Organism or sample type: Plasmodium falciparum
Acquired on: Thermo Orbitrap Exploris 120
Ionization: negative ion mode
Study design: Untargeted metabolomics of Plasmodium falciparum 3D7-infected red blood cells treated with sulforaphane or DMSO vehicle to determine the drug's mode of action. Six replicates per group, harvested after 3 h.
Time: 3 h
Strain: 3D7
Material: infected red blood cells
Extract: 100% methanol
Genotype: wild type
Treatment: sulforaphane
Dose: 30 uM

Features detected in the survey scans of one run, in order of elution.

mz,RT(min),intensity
649.505,3.02,8.4e4
514.334,3.03,3.0e5
571.289,3.03,1.8e5
820.622,3.03,1.7e5
818.595,3.03,1.5e5
209.118,3.03,1.1e5
806.590,3.03,9.0e4
752.553,3.05,1.9e5
187.098,3.06,1.0e5
367.064,3.06,9.5e4
758.554,3.06,9.3e4
73.725,3.06,7.3e4
718.530,3.08,5.6e5
638.545,3.08,2.3e5
703.512,3.08,1.6e5
191.108,3.08,1.2e5
645.450,3.08,1.2e5
724.526,3.08,1.1e5
213.150,3.08,1.0e5
241.145,3.08,9.8e4
794.507,3.08,9.2e4
82.281,3.08,9.0e4
223.134,3.08,8.0e4
751.548,3.09,6.9e5
584.357,3.09,2.7e5
79.391,3.09,1.7e5
568.362,3.09,1.1e5
153.992,3.09,1.1e5
82.505,3.09,9.7e4
489.312,3.09,9.0e4
102.056,3.09,8.6e4
419.257,3.09,8.3e4
539.524,3.09,7.8e4
74.025,3.09,6.9e4
315.196,3.11,1.0e5
681.531,3.11,8.5e4
723.517,3.12,3.6e5
79.615,3.12,2.6e5
726.545,3.12,1.7e5
88.285,3.12,1.3e5
